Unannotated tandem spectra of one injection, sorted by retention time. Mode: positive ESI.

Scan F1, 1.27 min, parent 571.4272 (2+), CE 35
'133.0853': 999, '173.4648': 756, '173.4554': 665, '177.1112': 444, '221.1381': 226, '923.6128': 194, '178.1140': 176, '427.9733': 156, '268.9691': 146, '229.4719': 145

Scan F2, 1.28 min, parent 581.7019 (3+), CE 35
'537.5339': 999, '282.2777': 656, '177.1118': 593, '147.3608': 430, '221.1381': 403, '147.3521': 384, '299.3047': 339, '147.3697': 309, '1453.1974': 303, '147.3782': 293

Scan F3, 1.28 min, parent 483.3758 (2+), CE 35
'173.4598': 999, '133.0851': 357, '177.1112': 238, '340.2080': 119, '133.0325': 94, '133.2589': 87, '152.0923': 85, '115.0744': 77, '102.3256': 62, '96.6916': 58

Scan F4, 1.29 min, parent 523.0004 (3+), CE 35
'173.4583': 999, '133.0853': 279, '1030.5256': 94, '1299.8335': 87, '595.3928': 83, '784.4810': 83, '255.1644': 83, '360.2334': 80, '217.8018': 77, '159.7456': 69

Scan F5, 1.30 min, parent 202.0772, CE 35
'202.0770': 999, '58.0286': 33, '87.9561': 31, '107.0572': 29, '106.0446': 28

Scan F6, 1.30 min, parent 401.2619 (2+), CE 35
'173.4649': 999, '173.4554': 979, '89.0592': 523, '532.9645': 308, '524.9935': 301, '347.9551': 286, '616.9151': 279, '281.8682': 260, '133.0857': 253, '178.8187': 239

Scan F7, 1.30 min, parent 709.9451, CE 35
'89.0599': 999, '133.0863': 685, '664.4611': 632, '496.2726': 526, '552.3346': 475, '608.3936': 290, '495.2657': 274, '87.0441': 205, '371.4476': 195, '177.1125': 186

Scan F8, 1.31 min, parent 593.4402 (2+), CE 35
'147.3535': 999, '173.4575': 896, '147.3708': 751, '514.0378': 725, '147.3621': 724, '133.0853': 661, '177.1114': 569, '519.5593': 549, '147.3787': 539, '163.9268': 514

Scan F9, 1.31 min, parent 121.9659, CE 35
'72.9786': 999, '51.8806': 932, '74.2287': 914, '110.5487': 914, '95.2098': 888, '84.7258': 883

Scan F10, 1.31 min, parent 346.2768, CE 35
'93.0362': 999, '304.2290': 981, '75.0257': 686, '117.0725': 641, '335.2610': 218

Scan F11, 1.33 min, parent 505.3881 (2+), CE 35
'173.4631': 999, '133.0852': 603, '177.1115': 474, '362.2220': 417, '221.1373': 253, '173.4540': 237, '199.1242': 160, '503.3057': 159, '175.0960': 158, '416.0783': 149

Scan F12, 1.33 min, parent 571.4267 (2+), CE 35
'173.4592': 999, '133.0852': 407, '177.1115': 179, '199.1239': 126, '168.1917': 110, '536.4993': 107, '846.7574': 104, '310.3273': 98, '429.9151': 94, '228.2605': 90

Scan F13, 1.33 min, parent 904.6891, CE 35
'133.0853': 999, '537.3483': 563, '619.2657': 546, '335.1622': 540, '276.3261': 489, '296.0217': 472, '176.0466': 459, '102.0781': 280

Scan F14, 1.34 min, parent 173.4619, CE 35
'173.4595': 999, '85.2626': 112, '71.8589': 110, '65.1460': 107, '102.3977': 100, '94.4351': 99, '113.5746': 98, '89.2138': 98, '76.0598': 97, '71.6577': 88

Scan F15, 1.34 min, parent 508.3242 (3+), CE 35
'173.4641': 999, '133.0854': 652, '173.4545': 499, '491.4300': 359, '177.1115': 304, '506.1664': 229, '419.8324': 202, '434.7975': 193, '539.3553': 173, '561.3107': 170

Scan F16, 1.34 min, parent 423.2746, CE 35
'249.9942': 999, '349.0962': 990, '282.9406': 907, '389.1105': 900

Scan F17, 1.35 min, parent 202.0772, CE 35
'202.0769': 999, '113.0419': 33, '117.0337': 32, '82.0397': 31, '118.1465': 31, '199.8683': 31, '101.9751': 30

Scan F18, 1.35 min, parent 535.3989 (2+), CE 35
'147.3630': 999, '133.0853': 864, '173.4624': 727, '147.3533': 690, '147.3443': 580, '749.1172': 518, '204.4272': 474, '413.9596': 443, '704.4189': 439, '147.3332': 430

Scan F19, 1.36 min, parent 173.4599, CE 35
'173.4628': 999, '52.1992': 99, '56.1271': 99, '167.6092': 98, '92.8460': 96, '107.3987': 95, '54.9670': 95, '61.5429': 94, '77.3455': 92, '149.4020': 91

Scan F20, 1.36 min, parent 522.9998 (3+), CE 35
'173.4581': 999, '133.0851': 236, '221.1371': 160, '177.1112': 135, '1568.4656': 127, '199.1245': 109, '1303.3602': 106, '243.1519': 105, '831.8007': 103, '391.0304': 102

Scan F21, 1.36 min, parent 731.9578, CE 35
'133.0861': 999, '89.0598': 832, '177.1125': 598, '219.1235': 287, '106.1460': 265, '336.8911': 260, '573.3606': 256, '87.0440': 245, '644.0436': 245, '265.7088': 227

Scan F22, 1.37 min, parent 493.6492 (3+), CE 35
'173.4640': 999, '133.0851': 752, '173.4535': 404, '177.1115': 380, '221.1378': 244, '602.3521': 187, '1017.5105': 183, '812.8148': 180, '193.7249': 166, '451.4513': 164

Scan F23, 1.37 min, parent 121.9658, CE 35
'94.0646': 999, '93.0567': 769, '120.1405': 566

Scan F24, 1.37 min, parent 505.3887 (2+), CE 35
'133.0852': 999, '362.2218': 667, '177.1113': 369, '173.4629': 287, '221.1375': 269, '832.5046': 202, '768.3811': 173, '779.7723': 161, '356.1409': 160, '841.2784': 159

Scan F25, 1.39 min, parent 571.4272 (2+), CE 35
'173.4597': 999, '133.0854': 445, '177.1111': 232, '173.4699': 166, '173.4510': 161, '1125.8284': 127, '256.1266': 124, '287.8902': 115, '650.5315': 114, '261.7958': 114

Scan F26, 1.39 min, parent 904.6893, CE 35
'888.6634': 999, '406.6705': 705, '177.1118': 695, '882.9147': 604, '603.1247': 594, '557.6328': 582, '217.7864': 531, '166.0018': 528, '162.9740': 524, '172.9449': 486

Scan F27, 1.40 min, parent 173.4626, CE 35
'173.4609': 999, '58.0382': 196, '113.8743': 190, '82.6442': 189, '75.1973': 187, '96.9968': 182, '98.7766': 176, '74.5504': 171, '84.3778': 169

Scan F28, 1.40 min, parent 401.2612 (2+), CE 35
'89.0592': 999, '147.3613': 899, '173.4582': 877, '133.0853': 754, '743.3088': 590, '147.3716': 576, '477.5094': 562, '622.1115': 538, '169.6812': 534, '473.6923': 532

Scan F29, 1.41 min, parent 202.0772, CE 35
'202.0769': 999, '173.4595': 232, '173.4667': 77, '173.4532': 66, '173.4744': 48, '173.4453': 37, '173.4834': 36, '98.2190': 33, '56.5637': 32, '65.5014': 31

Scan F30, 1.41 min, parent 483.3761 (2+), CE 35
'173.4574': 999, '133.0853': 260, '283.1745': 168, '173.4664': 162, '964.1671': 154, '919.0457': 150, '423.5147': 144, '677.2465': 135, '401.6870': 127, '349.3391': 127

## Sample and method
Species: Homo sapiens
Instrument: Obitrap ID-X Tribrid
Study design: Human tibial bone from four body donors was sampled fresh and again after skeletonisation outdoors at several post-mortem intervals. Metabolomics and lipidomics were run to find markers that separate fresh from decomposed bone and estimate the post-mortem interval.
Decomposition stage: Skeletonised
Method: HILIC, positive ESI, metabolomics
Clinical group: deceased body donor
Time: 834 days post-mortem
Material: tibial bone
Project: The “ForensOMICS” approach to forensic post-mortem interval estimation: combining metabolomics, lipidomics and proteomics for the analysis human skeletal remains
